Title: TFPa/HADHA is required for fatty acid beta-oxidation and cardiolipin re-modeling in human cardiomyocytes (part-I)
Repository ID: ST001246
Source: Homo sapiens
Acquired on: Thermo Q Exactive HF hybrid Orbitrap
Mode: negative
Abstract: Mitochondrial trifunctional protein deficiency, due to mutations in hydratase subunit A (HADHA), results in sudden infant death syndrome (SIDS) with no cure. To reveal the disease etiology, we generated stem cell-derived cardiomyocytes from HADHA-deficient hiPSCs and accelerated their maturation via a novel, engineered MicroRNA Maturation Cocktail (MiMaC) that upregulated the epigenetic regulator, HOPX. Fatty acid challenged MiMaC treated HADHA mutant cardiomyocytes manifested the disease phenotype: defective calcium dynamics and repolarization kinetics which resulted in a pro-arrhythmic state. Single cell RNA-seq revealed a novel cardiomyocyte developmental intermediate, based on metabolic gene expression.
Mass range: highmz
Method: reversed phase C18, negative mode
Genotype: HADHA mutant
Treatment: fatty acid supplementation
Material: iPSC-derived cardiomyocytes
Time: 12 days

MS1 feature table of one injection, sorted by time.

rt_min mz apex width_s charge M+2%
3.33 1803.6910 3.4e5 2 1 104
3.33 1829.7191 2.1e5 1 1 -
3.33 1813.7194 1.4e5 1 1 77
3.68 1249.7082 1.0e6 2 1 26
3.68 1225.6638 4.0e5 2 1 60
3.68 1235.6926 2.0e5 2 1 28
3.68 1271.6899 2.0e5 2 1 31
3.68 1331.7125 1.9e5 2 1 27
3.68 1252.6750 1.6e5 2 1 29
3.75 1255.6927 3.1e5 4 1 32
3.75 1316.7180 2.8e5 4 1 -
3.76 1301.6983 2.4e5 4 - -
3.76 1203.7010 1.6e5 3 2 -
3.76 1811.0200 1.5e5 3 - -
3.77 1739.0544 1.4e6 2 2 -
3.77 1219.6951 9.4e5 3 1 28
3.77 1728.0634 8.8e5 2 2 -
3.77 1750.0441 4.1e5 2 2 -
3.77 1640.0452 3.3e5 2 1 63
3.77 1928.5105 3.1e5 2 1 -
3.77 1928.1764 2.9e5 2 1 16
3.77 1616.0466 1.9e5 2 1 51
3.77 1921.1843 1.9e5 2 1 -
3.77 1927.8425 1.8e5 2 1 40
3.77 1955.1560 1.5e5 2 1 -
3.77 1251.6255 1.5e5 2 1 54
3.78 1233.7107 3.7e6 3 1 26
3.78 1209.6681 9.8e5 4 1 64
3.78 1236.6857 4.0e5 4 1 -
3.78 1768.0306 2.6e5 3 2 -
3.78 1249.6796 2.4e5 3 1 16
3.78 1516.8387 1.7e5 3 1 43
3.78 1590.0287 1.6e5 2 1 59
3.78 1972.2355 1.5e5 3 1 62
3.78 1315.7142 4.1e5 4 - -
3.78 1302.7018 1.8e5 4 - -
3.86 1592.0452 5.5e5 2 1 50
3.86 1614.0268 3.3e5 2 1 53
3.91 1544.0458 3.3e5 2 1 45
3.91 1235.7275 2.5e5 3 1 26
3.91 1566.0276 2.2e5 2 1 86
3.95 1253.7545 2.9e5 3 1 31
3.96 1654.0430 2.3e5 2 - -
3.96 1704.0599 2.2e5 2 1 -
3.98 1716.0452 5.2e6 2 1 55
3.98 1738.0255 1.3e6 3 1 60
3.98 1692.0441 7.9e5 4 1 -
3.98 1730.0749 5.7e5 2 1 63
3.98 1630.0436 5.7e5 2 1 55
3.98 1666.0293 4.9e5 3 1 -
3.98 1655.0480 2.3e5 2 - -
3.98 1820.0282 2.1e5 3 1 73
3.98 1714.0248 2.2e5 3 1 -
4.00 1641.0211 1.5e5 2 1 -
4.00 1742.0588 1.9e6 2 1 55
4.00 1764.0403 4.5e5 2 1 60
4.01 1680.0602 3.4e5 3 1 -
4.01 1756.0914 1.5e5 2 1 -
4.02 1768.0749 1.6e7 3 1 59
4.02 1706.0750 6.2e6 2 1 57
4.02 1718.0588 3.1e6 3 1 57
4.02 1682.0749 3.0e6 2 1 51
4.02 1790.0550 1.5e6 3 1 61
4.02 1644.0723 1.2e6 2 1 59
4.02 1620.0742 1.1e6 2 1 56
4.02 1656.0597 8.7e5 3 1 53
4.02 1668.0426 7.1e5 3 1 31
4.02 1596.0709 2.7e5 2 1 47
4.02 1733.0928 1.9e5 3 1 18
4.02 1872.0581 1.6e5 3 1 67
4.02 1728.0563 1.5e5 3 1 -
4.03 1617.0225 3.7e5 3 1 60
4.03 1632.0568 3.3e5 3 1 45
4.04 1794.0830 2.8e5 3 1 57
4.05 1558.0703 1.0e6 2 1 48
4.06 1694.0542 4.4e5 7 1 22
4.06 1643.0384 3.3e5 2 - -
4.06 1640.0839 1.8e5 2 1 60
4.06 1746.0829 1.7e5 2 1 -
4.06 1508.0550 1.6e5 2 1 39
4.07 1483.0508 1.8e5 2 1 42
4.08 1534.0725 1.5e5 2 - -
4.20 1237.6989 1.6e5 3 - -
4.21 1261.7421 7.5e5 3 1 27
4.21 1247.7254 1.9e5 3 1 27
4.21 1201.7202 1.5e5 3 1 31
4.22 1660.0930 2.2e5 2 1 51
4.23 1548.0764 7.7e5 2 1 50
4.23 1570.0568 1.4e5 3 1 71
4.25 1241.7393 1.7e5 3 1 30
4.26 1255.7699 1.9e5 3 1 33
4.29 1639.0832 2.9e5 2 1 -
4.29 1205.7546 2.0e5 6 1 29
4.30 1773.1119 2.3e5 3 - -
4.31 1589.0651 3.3e5 4 1 -
4.32 1231.7692 4.1e5 3 1 32
4.34 1514.0414 2.1e5 3 1 44
4.34 1622.0595 1.7e5 5 - -
4.34 1646.0623 1.9e5 3 - -
4.35 1747.0967 2.6e5 5 - -
4.35 1539.0477 2.5e5 4 1 77
4.35 1669.0464 1.6e5 3 - -
4.35 1824.1377 1.5e5 3 1 60
4.37 1672.0752 1.3e6 3 1 49
4.37 1285.7641 5.4e5 3 1 31
4.37 1671.0689 5.3e5 3 - -
4.37 1694.0518 2.8e5 3 1 -
4.37 1564.0580 2.1e5 4 - -
4.37 1614.0745 1.6e5 3 - -
4.37 1271.7480 1.5e5 3 1 29
4.37 1693.0387 1.4e5 3 - -
4.37 1225.7429 1.3e6 3 1 27
4.37 1565.0639 5.7e5 3 1 50
4.39 1697.0837 3.3e5 6 - -
4.39 1744.0716 2.2e5 2 1 75
4.39 1597.0516 1.7e5 2 1 -
4.40 1722.0911 4.7e6 2 1 66
4.40 1721.0849 4.0e5 2 - -
4.41 1665.0961 7.6e5 4 1 60
4.41 1794.0863 6.4e5 5 1 60
4.41 1772.1063 7.0e7 3 1 59
4.41 1748.1065 8.7e6 4 1 56
4.41 1647.0701 2.5e6 4 1 58
4.41 1615.0797 8.8e5 7 1 54
4.41 1686.1052 5.1e5 2 1 50
4.41 1712.1194 4.1e5 2 1 -
4.41 1770.0881 3.8e5 4 1 -
4.41 1211.7418 3.7e5 2 1 31
4.41 1771.8132 3.2e5 2 1 -
4.41 1532.0043 2.6e5 3 1 49
4.41 1762.1365 2.4e5 2 1 62
4.41 1558.0221 2.4e5 3 - -
4.41 1582.0201 2.2e5 2 1 -
4.41 1710.1048 1.9e5 2 1 -
4.41 1736.1234 1.7e5 3 1 71
4.42 1772.3968 4.0e5 4 1 86
4.42 1771.7292 2.5e5 3 1 49
4.42 1684.0877 1.7e5 3 1 -
4.43 1773.3369 3.0e5 5 1 -
4.43 1773.4802 2.6e5 3 1 38
4.43 1772.4795 1.7e5 3 3 -
4.46 1798.1195 1.9e6 2 1 62
4.46 1608.0556 1.2e6 3 1 -
4.46 1604.1136 7.3e5 3 1 53
4.46 1691.1134 3.3e5 3 1 60
4.46 1641.0973 3.1e5 4 1 53
4.47 1634.0742 5.9e6 2 1 51
4.47 1697.0850 2.1e6 3 1 64
4.47 1714.1321 1.8e5 3 1 -
4.48 1673.0848 1.6e6 4 1 58
4.48 1610.0723 1.4e6 4 - -
4.48 1660.0914 4.8e5 2 1 71
4.48 1277.8096 4.7e5 3 1 30
4.48 1584.0518 3.6e5 3 - -
4.48 1540.0575 3.3e5 4 1 -
4.48 1257.7833 2.9e5 3 1 27
4.48 1719.0624 2.4e5 3 1 -
4.48 1529.0901 2.3e5 2 1 38
4.48 1618.1000 2.3e5 12 - -
4.48 1591.0771 2.2e5 4 - -
4.48 1470.0226 1.9e5 2 1 49
4.48 1695.0629 1.6e5 6 - -
4.50 1535.0529 5.0e5 3 1 51
4.51 1496.0439 3.5e6 3 1 45
4.51 1611.0772 1.3e6 4 1 23
4.51 1598.0642 9.6e5 5 1 49
4.51 1559.0529 9.2e5 3 1 52
4.51 1622.0622 8.5e5 3 1 98
4.51 1566.0748 4.5e5 5 1 -
4.51 1548.0492 3.2e5 6 1 49
4.51 1592.0916 3.1e5 7 1 -
4.51 1542.0716 2.5e5 7 1 38
4.51 1516.0584 2.1e5 6 1 -
4.51 1650.0869 5.6e5 5 1 19
4.51 1572.0475 5.4e5 5 1 -
4.51 1585.0656 4.4e5 3 1 49
4.51 1509.0371 4.0e5 3 1 49
4.51 1620.0340 2.2e5 6 1 -
4.51 1522.0382 1.6e5 4 1 -
4.51 1644.0348 1.5e5 5 1 -
4.51 1670.0551 2.0e5 4 1 73
4.51 1696.0713 1.8e5 6 - -
4.56 1596.0347 1.4e5 7 1 -
4.57 1568.0850 2.4e5 7 1 32
4.59 1511.0789 1.8e5 2 1 -
4.60 1489.0963 7.0e5 2 1 -
4.60 1513.0954 4.5e5 2 1 -
4.60 1477.0994 3.5e5 4 1 46
4.60 1463.0812 2.9e5 2 - -
4.60 1476.1013 1.7e5 2 - -
4.60 1446.6130 2.4e5 3 2 -
4.60 1533.1396 2.4e5 5 - -
4.60 1441.1095 1.8e5 5 1 -
4.60 1472.6217 1.6e5 5 - -
4.60 1797.8973 1.5e5 4 2 -
4.61 1546.1530 3.2e5 5 1 42
4.61 1810.9108 3.2e5 4 1 35
4.61 1811.4048 2.5e5 4 1 22
4.61 1458.6133 1.6e5 4 2 -
4.61 1850.4192 1.5e5 4 1 41
4.62 1802.9194 1.6e5 3 - -
4.63 1464.1497 8.7e6 3 1 43
4.63 1450.1341 2.3e6 4 1 44
4.63 1808.4240 3.3e5 3 2 -
4.63 1815.4301 2.8e5 3 2 -
4.63 1801.9171 2.3e5 3 - -
4.63 1802.4185 2.2e5 3 1 41
4.64 1517.1274 5.0e5 6 1 49
4.66 1590.1322 8.2e5 3 1 54
4.66 1440.1071 2.0e5 5 - -
4.66 1532.1363 3.1e5 5 - -
4.66 1543.1481 2.7e5 2 1 39
4.66 1503.1124 1.7e5 6 1 62
4.66 1473.1207 1.5e5 2 1 21
4.67 1515.1111 5.3e5 2 1 -
4.68 1539.1129 6.8e5 2 1 50
4.68 1561.0928 1.4e5 2 1 66
4.68 1537.0939 1.4e5 2 1 -
4.69 1618.1049 2.5e5 2 1 63
4.69 1592.0862 2.3e5 2 1 -
4.69 1569.0887 1.9e5 2 - -
4.69 1674.0932 1.6e5 2 1 64
4.69 1650.0949 2.4e5 3 1 59
4.71 1543.0738 8.5e5 4 1 -
4.71 1518.0736 7.8e5 4 1 80
4.71 1546.1038 3.0e5 5 1 43
4.71 1458.0675 2.0e5 3 - -
4.73 1207.7698 5.0e6 2 1 28
4.73 1470.0759 2.6e6 3 1 39
4.73 1564.0539 1.1e6 2 1 61
4.73 1540.0512 9.5e5 2 1 -
4.73 1528.1027 6.6e5 3 1 47
4.73 1552.1049 5.8e5 3 1 55
4.73 1456.0608 5.5e5 3 1 -
4.73 1403.0505 4.3e5 2 1 30
4.73 1480.0999 4.2e5 2 1 61
4.73 1436.0590 4.0e5 2 1 48
4.73 1467.1183 3.6e5 4 1 38
4.73 1479.0707 2.9e5 2 - -
4.73 1428.0524 2.9e5 2 1 40
4.73 1481.4835 2.5e5 2 2 -
4.73 1504.0858 2.5e5 2 1 60
4.73 1913.2966 2.4e5 3 1 67
4.73 1402.0365 2.1e5 2 - -
4.73 1526.1002 1.9e5 3 1 -
4.73 1939.3126 1.9e5 3 1 79
4.74 1233.7847 4.3e6 2 1 29
4.74 1493.1364 2.5e5 2 1 36
4.74 1514.0339 1.5e5 2 1 -
4.75 1567.0644 2.9e5 2 - -
4.75 1590.0724 1.7e5 5 1 -
4.76 1496.0896 3.8e5 2 1 53
4.77 1545.0862 1.9e5 8 - -
4.78 1568.0830 2.2e5 5 1 -
4.79 1522.1059 1.0e6 8 1 48
4.79 1508.0913 5.3e5 3 1 45
4.79 1494.0512 2.0e5 3 1 -
4.80 1259.7998 1.3e6 4 1 30
4.80 1645.1275 7.3e5 2 1 54
4.80 1619.1089 6.4e5 3 - -
4.81 1695.1425 4.7e5 2 1 59
4.81 1669.1267 3.7e5 2 1 58
4.82 1558.1056 6.8e5 5 1 47
4.84 1608.1216 8.3e5 3 1 52
4.84 1545.1618 7.3e5 3 1 44
4.84 1495.1456 2.8e5 4 1 39
4.84 1531.1486 1.5e5 3 1 47
4.84 1622.1349 4.3e6 3 1 46
4.84 1572.1200 3.1e6 4 1 44
4.84 1956.8909 1.9e5 3 2 -
4.85 1620.1205 2.3e6 3 1 -
4.86 1543.1503 2.2e5 3 1 -
4.86 1931.8870 1.7e5 3 2 -
4.87 1945.8955 2.2e5 3 - -
4.87 1945.3947 1.9e5 3 1 -
4.87 1920.3898 1.6e5 4 1 -
4.87 1970.3981 1.4e5 3 2 -
4.88 1570.1047 1.4e6 4 1 -
4.88 1678.1257 1.9e5 3 1 62
4.88 1648.1484 7.2e5 4 1 39
4.88 1538.1248 2.2e5 3 1 84
4.88 1920.8892 1.6e5 3 - -
4.88 1595.1085 2.1e5 5 - -
4.89 1646.1362 7.1e5 4 1 -
4.90 1598.1346 1.6e6 4 1 45
4.90 1584.1197 4.0e5 4 1 47
4.90 1971.9060 1.6e5 5 1 -
4.91 1971.4051 1.5e5 6 1 33
4.91 1674.1677 1.0e6 3 1 58
4.91 1550.1279 5.3e5 3 1 16
4.91 1534.1031 2.9e5 3 1 46
4.91 1660.1528 2.8e5 3 1 58
4.91 1671.1417 2.2e5 3 1 61
4.91 1947.4021 1.5e5 3 1 -
4.92 1624.1522 2.3e6 3 1 53
4.92 1610.1367 6.3e5 3 1 55
4.92 1946.8989 1.7e5 6 1 15
4.92 1984.9157 1.6e5 3 1 17
4.92 1984.4116 1.4e5 4 1 30
4.93 1959.9081 2.3e5 3 1 15
4.93 1960.4089 1.6e5 3 1 8
4.94 1934.3967 1.8e5 5 2 -
4.94 1574.1347 1.7e6 6 1 47
4.94 1560.1214 5.4e5 4 1 46
4.95 1596.1193 1.1e6 6 1 -
4.96 1546.1048 2.8e6 3 1 -
4.96 1496.0699 1.2e6 3 1 47
4.96 1285.0299 2.7e5 3 1 28
4.96 1568.0879 2.2e5 3 1 -
4.97 1507.0948 9.0e5 3 1 50
4.97 1628.1042 2.4e5 3 1 -
4.97 1539.0845 2.9e6 3 1 47
4.97 1578.0929 1.0e6 3 1 48
4.97 1528.0580 7.3e5 3 1 -
4.97 1489.0479 6.8e5 3 1 58
4.97 1589.0971 4.0e5 3 1 47
4.97 1253.7725 2.7e5 4 1 28
4.97 1478.0251 2.0e5 3 1 -
4.97 1424.0229 1.8e5 3 1 39
4.97 1474.0365 1.5e5 3 1 33
4.98 1500.0756 1.2e7 3 1 43
4.98 1520.0867 2.4e5 6 - -
4.98 1602.1696 1.9e5 3 - -
4.99 1601.1633 3.2e5 4 - -
4.99 1521.0896 2.2e5 6 - -
5.00 1572.1195 1.4e6 3 1 -
5.00 1533.1119 7.0e5 3 1 49
5.00 1612.1549 1.6e5 3 1 45
5.00 1586.1387 1.6e5 4 1 45
5.00 1594.1055 1.5e5 3 - -
5.00 1626.1692 4.2e5 2 1 37
5.00 1526.0931 3.2e5 3 1 45
5.02 1548.1023 1.5e6 4 1 -
5.02 1515.0637 6.6e5 3 1 45
5.03 1550.1082 6.9e5 3 1 -
5.03 1530.0550 2.2e6 3 1 49
5.03 1554.0749 1.4e6 3 1 59
5.03 1522.0862 8.9e5 6 1 49
5.03 1279.8259 5.3e5 4 1 31
5.03 1604.0918 3.2e5 4 1 -
5.03 1484.0698 1.7e5 3 1 41
5.03 1576.0450 1.5e5 3 1 -
5.03 1552.0273 1.4e5 3 1 -
5.04 1480.0412 3.6e5 3 - -
5.06 1512.0447 4.5e5 2 1 54
5.06 1481.0446 3.4e5 3 1 -
5.06 1536.0572 1.6e5 3 1 -
5.06 1504.0646 2.5e5 4 1 -
5.09 1512.0802 1.9e5 2 1 -
5.09 1499.0894 2.5e5 3 - -
5.09 1481.0785 2.3e5 2 - -
5.09 1590.1517 2.2e5 3 1 49
5.09 1576.1317 2.0e5 3 1 -
5.09 1608.1589 4.6e5 3 1 59
5.09 1594.1406 2.4e5 3 1 -
5.09 1650.1698 1.5e5 4 1 -
5.10 1626.1714 3.2e5 3 1 48
5.10 1613.1635 1.8e5 3 1 18
5.11 1557.1140 3.3e5 7 - -
5.11 1506.0886 2.9e5 3 1 -
5.12 1524.1010 4.3e5 3 1 46
5.12 1482.0641 1.6e5 5 - -
5.12 1634.1742 1.6e5 5 1 -
5.12 1514.0647 1.5e5 5 1 -
5.14 1277.8105 3.8e5 3 1 -
5.14 1581.1208 2.5e5 6 1 -
5.14 1606.1234 1.8e5 11 1 -
5.14 1630.1341 1.7e5 6 1 -
5.14 1564.1054 1.5e5 3 1 46
5.15 1551.1206 2.0e5 3 1 17
5.16 1660.1930 1.4e5 3 1 67
5.16 1648.1581 1.8e5 4 1 -
5.20 1491.1053 6.5e5 2 1 17
5.21 1276.0193 2.7e5 2 1 40
5.21 1583.1254 2.7e5 3 1 -
5.21 1562.0763 2.3e5 5 1 -
5.21 1466.0667 1.7e5 1 1 -
5.22 1488.0431 1.6e6 3 1 -
5.22 1468.0126 4.2e5 3 1 54
5.22 1512.0630 4.4e5 5 1 -
5.22 1464.0429 4.1e5 4 1 49
5.23 1516.1132 7.9e5 3 1 53
5.24 1446.0337 1.7e7 3 1 43
5.24 1453.1117 2.4e6 3 1 46
5.24 1506.0897 8.2e5 4 1 55
5.24 1985.3318 6.1e5 3 1 78
5.24 1397.0041 2.2e5 4 1 37
5.24 1261.8153 1.3e7 4 1 31
5.27 1472.0487 8.0e6 3 1 48
5.27 1532.1054 3.1e6 3 1 49
5.27 1235.7999 2.9e6 4 1 30
5.27 1514.0602 1.3e6 3 1 49
5.27 1599.2130 3.7e5 3 1 46
5.27 1564.0922 3.6e5 4 1 43
5.27 1491.0603 3.1e5 4 1 18
5.27 1423.0231 1.7e5 6 - -
5.27 1482.1402 1.5e5 1 - -
5.27 1678.2003 4.1e5 3 1 53
5.27 1652.1815 2.2e5 3 1 39
5.27 1664.1906 1.5e5 3 1 40
